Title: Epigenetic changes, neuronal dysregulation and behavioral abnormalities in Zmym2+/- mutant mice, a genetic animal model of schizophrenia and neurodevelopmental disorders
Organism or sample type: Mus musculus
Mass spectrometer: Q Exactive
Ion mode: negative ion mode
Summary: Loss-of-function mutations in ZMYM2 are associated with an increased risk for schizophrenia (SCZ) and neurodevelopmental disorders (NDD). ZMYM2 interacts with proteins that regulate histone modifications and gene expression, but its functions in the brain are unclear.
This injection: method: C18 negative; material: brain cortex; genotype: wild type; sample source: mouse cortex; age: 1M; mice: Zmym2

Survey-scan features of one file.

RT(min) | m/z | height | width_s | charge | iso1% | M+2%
2.89 | 96.960 | 1.9e7 | 3 | - | - | -
2.94 | 96.960 | 1.9e7 | 1 | - | - | -
2.96 | 96.960 | 2.0e7 | 1 | - | - | -
2.99 | 96.960 | 2.0e7 | 4 | - | - | -
3.05 | 96.960 | 2.0e7 | 3 | - | - | -
3.08 | 96.960 | 1.9e7 | 2 | - | - | -
3.10 | 96.960 | 1.8e7 | 1 | - | - | -
3.17 | 96.960 | 1.7e7 | 1 | - | - | -
3.19 | 96.960 | 2.1e7 | 2 | - | - | -
3.22 | 96.960 | 2.0e7 | 2 | - | - | -
3.25 | 96.960 | 2.0e7 | 4 | - | - | -
3.36 | 96.960 | 2.1e7 | 5 | - | - | -
3.52 | 96.960 | 2.1e7 | 5 | - | - | -
3.59 | 96.960 | 1.9e7 | 1 | - | - | -
3.67 | 96.960 | 2.1e7 | 4 | - | - | -
3.69 | 96.960 | 2.1e7 | 2 | - | - | -
3.77 | 96.960 | 2.0e7 | 3 | - | - | -
3.91 | 96.960 | 2.0e7 | 7 | - | - | -
3.93 | 96.960 | 1.9e7 | 1 | - | - | -
4.01 | 96.960 | 1.9e7 | 2 | - | - | -
4.05 | 96.960 | 1.9e7 | 4 | - | - | -
4.13 | 96.960 | 2.0e7 | 4 | - | - | -
4.14 | 96.960 | 1.8e7 | 1 | 1 | 0 | -
4.23 | 96.960 | 2.0e7 | 2 | - | - | -
4.26 | 96.960 | 1.9e7 | 2 | - | - | -
4.34 | 96.960 | 1.8e7 | 2 | - | - | -
4.36 | 96.960 | 1.9e7 | 2 | - | - | -
4.37 | 96.960 | 1.8e7 | 1 | - | - | -
4.44 | 96.960 | 1.8e7 | 3 | - | - | -
4.51 | 96.960 | 1.8e7 | 6 | - | - | -
4.61 | 96.960 | 2.0e7 | 4 | - | - | -
4.68 | 96.960 | 1.8e7 | 7 | - | - | -
4.73 | 96.960 | 1.5e7 | 1 | - | - | -
4.81 | 96.960 | 1.8e7 | 3 | - | - | -
4.84 | 96.960 | 1.7e7 | 5 | - | - | -
4.94 | 96.960 | 1.7e7 | 2 | - | - | -
4.97 | 96.960 | 1.7e7 | 2 | - | - | -
5.03 | 96.960 | 1.7e7 | 2 | 1 | 0 | -
5.05 | 96.960 | 1.8e7 | 3 | - | - | -
5.11 | 96.960 | 1.6e7 | 3 | - | - | -
5.13 | 96.960 | 1.7e7 | 3 | - | - | -
5.22 | 96.960 | 1.7e7 | 5 | - | - | -
5.37 | 96.960 | 1.7e7 | 3 | - | - | -
5.47 | 96.960 | 1.7e7 | 3 | - | - | -
5.50 | 96.960 | 1.7e7 | 7 | - | - | -
5.60 | 96.960 | 1.7e7 | 2 | - | - | -
5.70 | 96.960 | 1.8e7 | 7 | 1 | 0 | 5
5.78 | 96.960 | 1.6e7 | 3 | - | - | -
5.82 | 96.960 | 1.5e7 | 1 | - | - | -
5.83 | 96.960 | 1.7e7 | 1 | - | - | -
5.89 | 96.960 | 1.7e7 | 3 | - | - | -
6.02 | 96.960 | 1.6e7 | 2 | - | - | -
6.05 | 96.960 | 1.7e7 | 4 | - | - | -
6.11 | 96.960 | 1.7e7 | 5 | - | - | -
6.19 | 96.960 | 1.7e7 | 3 | - | - | -
6.28 | 96.960 | 1.6e7 | 3 | - | - | -
6.38 | 96.960 | 1.6e7 | 3 | - | - | -
6.49 | 96.960 | 1.6e7 | 3 | - | - | -
6.55 | 96.960 | 1.8e7 | 5 | - | - | -
6.64 | 96.960 | 1.8e7 | 4 | - | - | -
6.76 | 96.960 | 1.6e7 | 3 | - | - | -
6.81 | 96.960 | 1.6e7 | 2 | - | - | -
6.87 | 96.960 | 1.5e7 | 3 | - | - | -
6.89 | 96.960 | 1.4e7 | 1 | - | - | -
6.91 | 96.960 | 1.6e7 | 5 | 1 | 0 | -
7.00 | 96.960 | 1.5e7 | 3 | - | - | -
7.05 | 96.960 | 1.6e7 | 1 | - | - | -
7.14 | 96.960 | 1.6e7 | 1 | - | - | -
7.18 | 96.960 | 1.5e7 | 2 | - | - | -
7.19 | 96.960 | 1.6e7 | 3 | - | - | -
7.20 | 96.960 | 1.5e7 | 1 | - | - | -
7.25 | 96.960 | 1.5e7 | 2 | - | - | -
7.28 | 96.960 | 1.5e7 | 1 | - | - | -
7.29 | 96.960 | 1.6e7 | 3 | - | - | -
7.34 | 96.960 | 1.6e7 | 2 | - | - | -
7.37 | 96.960 | 1.5e7 | 3 | 1 | 0 | -
7.48 | 96.960 | 1.5e7 | 5 | 1 | 0 | -
7.51 | 96.960 | 1.5e7 | 4 | - | - | -
7.57 | 96.960 | 1.4e7 | 3 | - | - | -
7.60 | 96.960 | 1.4e7 | 3 | - | - | -
7.66 | 96.960 | 1.5e7 | 6 | 1 | 0 | 5
7.83 | 96.960 | 1.4e7 | 4 | - | - | -
7.89 | 96.960 | 1.5e7 | 3 | - | - | -
7.97 | 96.960 | 1.4e7 | 3 | - | - | -
8.11 | 96.960 | 1.5e7 | 7 | - | - | -
8.18 | 96.960 | 1.4e7 | 3 | - | - | -
8.25 | 96.960 | 1.4e7 | 3 | - | - | -
8.31 | 365.233 | 4.5e6 | 3 | 1 | 21 | 3
8.37 | 96.960 | 1.5e7 | 6 | - | - | -
8.37 | 146.966 | 7.8e6 | 445 | - | - | -
8.40 | 96.960 | 1.4e7 | 2 | - | - | -
8.45 | 367.248 | 6.5e6 | 3 | 1 | 23 | 3
8.50 | 96.960 | 1.5e7 | 4 | - | - | -
8.58 | 96.960 | 1.4e7 | 9 | - | - | -
8.65 | 146.966 | 7.6e6 | 3 | - | - | -
8.69 | 96.960 | 1.3e7 | 3 | - | - | -
8.74 | 146.966 | 7.4e6 | 4 | - | - | -
8.78 | 96.960 | 1.4e7 | 2 | - | - | -
8.78 | 146.966 | 7.8e6 | 8 | - | - | -
8.90 | 146.966 | 7.8e6 | 2 | - | - | -
8.94 | 146.966 | 7.8e6 | 2 | - | - | -
8.95 | 96.960 | 1.4e7 | 2 | - | - | -
9.07 | 96.960 | 1.3e7 | 2 | - | - | -
9.12 | 146.966 | 7.9e6 | 11 | - | - | -
9.14 | 96.960 | 1.3e7 | 4 | - | - | -
9.17 | 96.960 | 1.3e7 | 2 | - | - | -
9.18 | 146.966 | 7.7e6 | 3 | - | - | -
9.22 | 146.966 | 7.6e6 | 2 | 1 | 0 | -
9.23 | 96.960 | 1.2e7 | 3 | - | - | -
9.26 | 146.966 | 7.8e6 | 5 | - | - | -
9.27 | 457.150 | 5.9e6 | 3 | 1 | 25 | 5
9.32 | 146.966 | 7.8e6 | 4 | - | - | -
9.38 | 96.960 | 1.2e7 | 3 | - | - | -
9.42 | 96.960 | 1.2e7 | 2 | - | - | -
9.45 | 146.966 | 7.8e6 | 2 | 1 | 0 | -
9.49 | 96.960 | 1.2e7 | 5 | - | - | -
9.50 | 212.075 | 6.1e6 | 766 | 1 | 11 | -
9.52 | 96.960 | 1.3e7 | 3 | - | - | -
9.55 | 146.966 | 8.3e6 | 6 | - | - | -
9.56 | 96.960 | 1.2e7 | 5 | - | - | -
9.59 | 146.966 | 7.8e6 | 2 | - | - | -
9.64 | 146.966 | 8.1e6 | 7 | - | - | -
9.65 | 96.960 | 1.3e7 | 3 | - | - | -
9.70 | 96.960 | 1.1e7 | 1 | - | - | -
9.72 | 146.966 | 8.4e6 | 2 | - | - | -
9.73 | 96.960 | 1.3e7 | 2 | - | - | -
9.73 | 347.222 | 4.4e6 | 3 | 1 | 21 | 3
9.77 | 96.960 | 1.1e7 | 3 | - | - | -
9.77 | 146.966 | 8.1e6 | 5 | - | - | -
9.81 | 96.960 | 1.1e7 | 3 | - | - | -
9.85 | 96.960 | 1.1e7 | 6 | - | - | -
9.87 | 146.966 | 8.0e6 | 2 | - | - | -
9.91 | 146.966 | 8.3e6 | 4 | - | - | -
9.95 | 146.966 | 8.1e6 | 2 | - | - | -
9.95 | 96.960 | 1.1e7 | 4 | - | - | -
10.02 | 146.966 | 8.4e6 | 3 | - | - | -
10.02 | 96.960 | 1.1e7 | 1 | - | - | -
10.05 | 96.960 | 1.1e7 | 3 | - | - | -
10.05 | 146.966 | 8.1e6 | 2 | - | - | -
10.08 | 146.966 | 8.4e6 | 2 | - | - | -
10.11 | 96.960 | 1.1e7 | 7 | - | - | -
10.18 | 146.966 | 8.3e6 | 5 | 1 | 0 | -
10.21 | 146.966 | 8.2e6 | 3 | - | - | -
10.27 | 96.960 | 1.1e7 | 4 | - | - | -
10.30 | 146.966 | 8.2e6 | 6 | - | - | -
10.31 | 96.960 | 1.0e7 | 2 | - | - | -
10.32 | 96.960 | 9.3e6 | 1 | - | - | -
10.35 | 146.966 | 8.0e6 | 1 | - | - | -
10.37 | 146.966 | 8.2e6 | 3 | - | - | -
10.38 | 96.960 | 1.0e7 | 4 | - | - | -
10.42 | 96.960 | 9.5e6 | 1 | - | - | -
10.43 | 96.960 | 1.0e7 | 7 | - | - | -
10.46 | 146.966 | 8.1e6 | 4 | - | - | -
10.55 | 96.960 | 9.9e6 | 2 | - | - | -
10.55 | 146.966 | 8.2e6 | 4 | - | - | -
10.56 | 146.966 | 7.9e6 | 3 | - | - | -
10.60 | 96.960 | 9.8e6 | 4 | - | - | -
10.64 | 96.960 | 8.5e6 | 1 | - | - | -
10.70 | 96.960 | 9.7e6 | 2 | - | - | -
10.81 | 96.960 | 9.2e6 | 5 | - | - | -
10.82 | 146.966 | 8.3e6 | 10 | - | - | -
10.86 | 146.966 | 7.9e6 | 1 | - | - | -
10.90 | 524.277 | 1.7e7 | 3 | 1 | 30 | 5
10.91 | 96.960 | 9.3e6 | 2 | - | - | -
10.91 | 500.277 | 8.8e6 | 3 | 1 | 28 | 4
10.91 | 146.966 | 8.3e6 | 9 | - | - | -
10.93 | 96.960 | 9.5e6 | 5 | - | - | -
10.96 | 588.329 | 5.1e6 | 3 | 1 | 31 | 6
11.08 | 524.277 | 7.1e7 | 3 | 1 | 31 | 5
11.08 | 96.960 | 8.4e6 | 6 | - | - | -
11.08 | 592.264 | 3.4e6 | 3 | 1 | 31 | 7
11.10 | 500.277 | 3.0e7 | 3 | 1 | 28 | 5
11.10 | 96.960 | 8.3e6 | 1 | - | - | -
11.13 | 612.329 | 8.3e6 | 3 | 1 | 30 | 7
11.15 | 96.960 | 8.4e6 | 2 | - | - | -
11.16 | 588.329 | 1.1e7 | 3 | 1 | 33 | 7
11.17 | 96.960 | 8.7e6 | 4 | - | - | -
11.19 | 96.960 | 7.8e6 | 2 | - | - | -
11.19 | 146.966 | 9.4e6 | 13 | 1 | 0 | -
11.27 | 96.960 | 8.0e6 | 4 | - | - | -
11.27 | 452.278 | 4.8e6 | 3 | 1 | 22 | 4
11.32 | 540.330 | 2.5e7 | 4 | 1 | 28 | 5
11.36 | 96.960 | 8.4e6 | 4 | - | - | -
11.38 | 146.966 | 7.7e6 | 4 | - | - | -
11.38 | 96.960 | 7.6e6 | 1 | - | - | -
11.45 | 146.966 | 8.0e6 | 4 | - | - | -
11.53 | 452.278 | 3.2e7 | 3 | 1 | 24 | 4
11.58 | 540.330 | 1.1e8 | 4 | 1 | 28 | 6
11.58 | 557.319 | 1.1e7 | 4 | 1 | 28 | 5
11.58 | 480.308 | 5.4e6 | 4 | 1 | 23 | 4
11.58 | 554.345 | 5.2e6 | 4 | 1 | 30 | 6
11.58 | 608.316 | 5.0e6 | 4 | 1 | 26 | 5
11.58 | 530.301 | 3.9e6 | 4 | 1 | 26 | 35
11.58 | 592.290 | 3.2e6 | 4 | 1 | 26 | 6
11.65 | 96.960 | 7.1e6 | 2 | - | - | -
11.68 | 478.293 | 3.8e6 | 4 | 1 | 25 | -
11.72 | 96.960 | 7.5e6 | 5 | - | - | -
11.74 | 566.345 | 8.4e6 | 4 | 1 | 29 | 6
11.74 | 96.960 | 6.7e6 | 1 | - | - | -
11.80 | 96.960 | 7.1e6 | 6 | - | - | -
11.83 | 96.960 | 6.8e6 | 1 | - | - | -
11.84 | 146.966 | 7.6e6 | 3 | - | - | -
11.84 | 96.960 | 6.9e6 | 1 | - | - | -
11.87 | 146.966 | 7.4e6 | 13 | - | - | -
11.90 | 96.960 | 7.0e6 | 5 | - | - | -
11.91 | 478.293 | 2.1e7 | 3 | 1 | 26 | 4
11.94 | 436.282 | 1.4e7 | 4 | 1 | 23 | 3
11.97 | 566.345 | 3.1e7 | 4 | 1 | 30 | 6
11.97 | 583.335 | 3.2e6 | 4 | 1 | 26 | 7
12.00 | 96.960 | 6.0e6 | 2 | - | - | -
12.09 | 146.966 | 7.0e6 | 53 | 1 | 0 | 1
12.09 | 96.960 | 6.7e6 | 4 | - | - | -
12.11 | 528.308 | 7.3e6 | 3 | 1 | 29 | 5
12.17 | 96.960 | 6.5e6 | 5 | - | - | -
12.21 | 96.960 | 6.1e6 | 6 | - | - | -
12.30 | 462.298 | 4.7e6 | 6 | 1 | 26 | 4
12.38 | 96.960 | 5.9e6 | 3 | - | - | -
12.39 | 96.960 | 5.7e6 | 2 | - | - | -
12.49 | 96.960 | 5.6e6 | 6 | - | - | -
12.54 | 96.960 | 5.9e6 | 4 | - | - | -
12.61 | 96.960 | 5.1e6 | 1 | - | - | -
12.62 | 96.960 | 5.5e6 | 1 | - | - | -
12.65 | 96.960 | 5.2e6 | 2 | - | - | -
12.66 | 480.309 | 6.4e6 | 4 | 1 | 25 | 4
12.72 | 568.361 | 4.1e6 | 3 | 1 | 29 | 6
12.76 | 96.960 | 5.2e6 | 8 | - | - | -
12.85 | 96.960 | 4.7e6 | 1 | - | - | -
12.88 | 96.960 | 5.0e6 | 2 | - | - | -
12.88 | 250.144 | 3.5e6 | 3 | 1 | 15 | 1
12.90 | 96.960 | 4.8e6 | 1 | - | - | -
12.93 | 480.309 | 4.0e7 | 4 | 1 | 26 | 4
12.98 | 96.960 | 4.6e6 | 4 | - | - | -
12.99 | 568.361 | 2.4e7 | 4 | 1 | 30 | 6
13.05 | 276.160 | 4.0e6 | 3 | 1 | 17 | 2
13.07 | 96.960 | 4.7e6 | 6 | - | - | -
13.13 | 96.960 | 4.5e6 | 3 | - | - | -
13.20 | 96.960 | 3.7e6 | 2 | - | - | -
13.22 | 96.960 | 4.3e6 | 1 | - | - | -
13.24 | 96.960 | 4.5e6 | 3 | - | - | -
13.25 | 802.559 | 3.5e6 | 150 | - | - | -
13.29 | 96.960 | 3.8e6 | 1 | - | - | -
13.35 | 464.314 | 6.1e6 | 4 | 1 | 25 | -
13.37 | 96.960 | 3.8e6 | 2 | - | - | -
13.41 | 96.960 | 3.9e6 | 2 | - | - | -
13.45 | 96.960 | 3.8e6 | 3 | - | - | -
13.45 | 146.966 | 3.7e6 | 8 | - | - | -
13.61 | 96.960 | 3.7e6 | 1 | - | - | -
13.64 | 96.960 | 3.6e6 | 2 | - | - | -
13.68 | 96.960 | 3.5e6 | 5 | - | - | -
13.68 | 146.966 | 3.5e6 | 38 | - | - | -
13.76 | 96.960 | 3.2e6 | 4 | - | - | -
13.82 | 301.217 | 4.1e6 | 3 | 1 | 21 | 2
13.84 | 96.960 | 3.1e6 | 5 | - | - | -
14.00 | 106.041 | 4.1e6 | 1 | 1 | 5 | -
14.05 | 227.201 | 5.4e6 | 3 | 1 | 14 | 1
14.14 | 106.041 | 3.9e6 | 1 | - | - | -
14.21 | 106.041 | 3.6e6 | 2 | - | - | -
14.27 | 106.041 | 8.5e6 | 3 | 1 | 5 | -
14.32 | 327.233 | 1.7e8 | 3 | 1 | 23 | 3
14.32 | 395.219 | 4.0e6 | 4 | 1 | 24 | -
14.32 | 655.471 | 3.4e6 | 2 | 1 | 50 | 11
14.35 | 253.217 | 7.6e6 | 6 | 1 | 17 | 2
14.37 | 106.041 | 5.2e6 | 1 | - | - | -
14.40 | 106.041 | 8.7e6 | 4 | - | - | -
14.47 | 106.041 | 8.1e6 | 1 | 1 | 5 | -
14.51 | 151.014 | 3.2e6 | 32 | - | - | -
14.52 | 303.233 | 2.4e8 | 3 | 1 | 21 | 3
14.52 | 607.471 | 6.2e6 | 2 | 1 | 42 | 9
14.52 | 134.894 | 3.8e6 | 3 | - | - | -
14.52 | 388.210 | 3.5e6 | 4 | 1 | 26 | 3
14.52 | 371.219 | 3.2e6 | 5 | 1 | 21 | 4
14.55 | 106.041 | 5.3e6 | 1 | - | - | -
14.61 | 106.041 | 1.9e7 | 1 | 1 | 5 | -
14.63 | 121.999 | 4.0e6 | 11 | - | - | -
14.67 | 279.232 | 2.8e7 | 3 | 1 | 19 | 2
14.70 | 329.248 | 4.2e6 | 3 | 1 | 23 | 4
14.71 | 106.041 | 8.7e6 | 2 | - | - | -
14.71 | 150.997 | 3.1e6 | 23 | - | - | -
14.73 | 106.041 | 5.9e6 | 1 | - | - | -
14.75 | 121.999 | 4.6e6 | 8 | - | - | -
14.81 | 151.014 | 5.8e6 | 18 | - | - | -
14.81 | 150.997 | 4.0e6 | 7 | - | - | -
14.86 | 146.966 | 3.4e6 | 8 | - | - | -
14.90 | 106.041 | 1.5e7 | 1 | - | - | -
14.93 | 106.041 | 7.1e6 | 1 | 1 | 5 | -
14.97 | 106.041 | 2.7e7 | 1 | - | - | -
14.97 | 107.036 | 5.1e6 | 1 | 1 | 3 | 12
14.99 | 121.999 | 6.4e6 | 13 | - | - | -
15.02 | 305.248 | 4.9e6 | 3 | 1 | 20 | 2
15.02 | 106.041 | 7.0e6 | 1 | - | - | -
15.05 | 134.894 | 5.6e6 | 3 | - | - | -
15.05 | 146.966 | 4.5e6 | 15 | - | - | -
15.05 | 106.005 | 3.9e6 | 25 | - | - | -
15.07 | 106.041 | 2.2e7 | 2 | 1 | 5 | 1
15.07 | 107.036 | 4.2e6 | 1 | 1 | 4 | 9
15.08 | 151.014 | 7.5e6 | 15 | - | - | -
15.08 | 107.036 | 3.6e6 | 2 | 1 | 4 | 10
15.13 | 106.041 | 4.2e6 | 1 | 1 | 8 | -
15.14 | 151.014 | 6.0e6 | 2 | - | - | -
15.19 | 106.041 | 1.2e7 | 1 | 1 | 5 | -
15.21 | 146.966 | 3.2e6 | 5 | - | - | -
15.23 | 106.041 | 7.8e6 | 1 | 1 | 5 | -
15.25 | 146.966 | 4.0e6 | 9 | - | - | -
15.26 | 106.041 | 6.7e6 | 1 | - | - | -
15.29 | 255.232 | 9.4e6 | 5 | 1 | 16 | 2
15.29 | 134.894 | 7.1e6 | 3 | - | - | -
15.29 | 161.913 | 3.6e6 | 6 | - | - | -
15.31 | 106.041 | 5.6e6 | 1 | 1 | 6 | -
15.33 | 106.041 | 1.3e7 | 1 | 1 | 5 | -
15.33 | 107.036 | 3.1e6 | 1 | - | - | -
15.35 | 150.997 | 7.4e6 | 27 | - | - | -
15.37 | 106.041 | 6.7e6 | 1 | - | - | -
15.38 | 106.041 | 6.3e6 | 2 | 1 | 4 | -
15.39 | 117.928 | 3.9e6 | 13 | - | - | -
15.39 | 109.004 | 4.7e7 | 38 | 1 | 4 | -
15.41 | 106.041 | 3.9e6 | 1 | - | - | -
15.45 | 212.075 | 3.6e6 | 1 | 1 | 9 | 4
15.46 | 106.041 | 7.2e6 | 1 | 1 | 5 | -
15.47 | 281.248 | 4.4e6 | 5 | - | - | -
15.47 | 134.894 | 3.2e6 | 1 | - | - | -
15.48 | 161.913 | 3.1e6 | 13 | - | - | -
15.49 | 134.894 | 4.0e6 | 5 | - | - | -
15.50 | 106.041 | 1.2e7 | 1 | 1 | 6 | -
15.54 | 121.999 | 1.3e7 | 35 | - | - | -
15.58 | 117.929 | 3.4e6 | 5 | - | - | -
15.58 | 161.913 | 3.1e6 | 1 | - | - | -
15.60 | 106.041 | 6.1e6 | 1 | 1 | 4 | -
15.62 | 134.894 | 5.0e6 | 5 | - | - | -
15.69 | 134.894 | 7.6e6 | 4 | - | - | -
15.70 | 146.011 | 3.2e6 | 8 | - | - | -
15.71 | 107.036 | 4.8e6 | 1 | - | - | -
15.73 | 149.994 | 2.0e8 | 34 | - | - | -
15.73 | 121.999 | 1.5e7 | 14 | - | - | -
15.73 | 106.041 | 1.1e7 | 1 | 1 | 6 | -
15.74 | 146.011 | 4.0e6 | 6 | - | - | -
15.76 | 149.994 | 2.0e8 | 4 | - | - | -
15.77 | 136.891 | 4.7e6 | 4 | - | - | -
15.79 | 136.891 | 6.4e6 | 2 | - | - | -
15.83 | 150.997 | 1.2e7 | 29 | - | - | -
15.83 | 136.891 | 7.2e6 | 2 | - | - | -
15.86 | 135.894 | 3.1e6 | 2 | - | - | -
15.90 | 136.891 | 1.1e7 | 3 | - | - | -
15.90 | 110.007 | 3.9e6 | 6 | - | - | -
15.90 | 212.075 | 3.7e6 | 1 | 1 | 10 | 5
15.91 | 161.913 | 3.1e6 | 4 | - | - | -
15.92 | 136.891 | 1.3e7 | 2 | - | - | -
15.94 | 122.976 | 1.6e7 | 44 | 1 | 2 | 5
15.94 | 186.970 | 1.0e7 | 43 | - | - | -
15.94 | 180.981 | 7.9e6 | 46 | 1 | 4 | -
15.94 | 117.929 | 4.0e6 | 3 | - | - | -
15.95 | 135.894 | 4.9e6 | 5 | - | - | -
15.96 | 150.991 | 3.8e6 | 17 | - | - | -
15.97 | 266.151 | 1.2e7 | 4 | - | - | -
15.98 | 265.147 | 9.3e7 | 4 | - | - | -
15.98 | 267.143 | 4.0e6 | 4 | 1 | 13 | -
15.99 | 106.041 | 4.1e6 | 1 | - | - | -
16.00 | 135.894 | 6.3e6 | 3 | - | - | -
16.00 | 117.929 | 3.6e6 | 6 | - | - | -
16.02 | 135.894 | 6.7e6 | 1 | - | - | -
16.04 | 150.991 | 4.1e6 | 5 | - | - | -
16.06 | 149.994 | 4.7e8 | 18 | 1 | 6 | 1
16.06 | 109.004 | 8.5e7 | 44 | 1 | 4 | -
16.06 | 121.999 | 2.8e7 | 25 | - | - | -
16.06 | 106.004 | 2.0e7 | 23 | - | - | -
16.06 | 151.014 | 1.7e7 | 47 | 1 | 7 | -
16.06 | 133.999 | 3.8e6 | 17 | - | - | -
16.06 | 137.892 | 3.1e6 | 10 | - | - | -
16.06 | 150.991 | 4.9e6 | 16 | - | - | -
16.08 | 134.894 | 8.8e7 | 23 | - | - | -
16.08 | 248.973 | 3.8e7 | 30 | 1 | 2 | -
16.08 | 136.891 | 3.1e7 | 22 | - | - | -
16.08 | 135.894 | 1.0e7 | 14 | 1 | 6 | -
16.08 | 117.929 | 3.8e6 | 4 | - | - | -
16.09 | 212.075 | 5.7e6 | 1 | - | - | -
16.09 | 132.900 | 4.5e6 | 1 | - | - | -
16.11 | 297.152 | 5.9e7 | 7 | 1 | 17 | 4
16.11 | 146.011 | 1.0e7 | 20 | - | - | -
16.11 | 117.928 | 3.5e6 | 4 | - | - | -
16.14 | 132.900 | 3.8e6 | 5 | - | - | -
16.18 | 106.041 | 1.2e7 | 1 | - | - | -
16.19 | 149.994 | 3.7e8 | 16 | - | - | -
16.19 | 212.075 | 3.9e6 | 2 | - | - | -
16.23 | 116.928 | 4.1e7 | 28 | 1 | 11 | -
16.24 | 106.004 | 1.2e7 | 2 | - | - | -
16.25 | 132.900 | 3.8e6 | 3 | - | - | -
16.27 | 161.913 | 3.6e6 | 8 | - | - | -
16.27 | 121.999 | 2.4e7 | 11 | - | - | -
16.27 | 158.939 | 1.6e7 | 18 | - | - | -
16.27 | 212.075 | 3.8e6 | 1 | - | - | -
16.27 | 133.999 | 3.5e6 | 5 | - | - | -
16.28 | 106.041 | 3.4e6 | 2 | 1 | 5 | -
16.29 | 117.929 | 5.1e6 | 2 | - | - | -
16.33 | 106.041 | 1.0e7 | 1 | 1 | 5 | -
16.34 | 146.011 | 4.2e6 | 5 | - | - | -
16.36 | 212.075 | 3.2e6 | 1 | - | - | -
16.38 | 279.163 | 7.9e6 | 12 | 1 | 14 | -
16.38 | 135.894 | 5.1e6 | 2 | 1 | 6 | -
16.41 | 311.168 | 1.3e8 | 19 | - | - | -
16.41 | 116.928 | 6.7e7 | 16 | - | - | -
16.41 | 117.928 | 7.5e6 | 11 | - | - | -
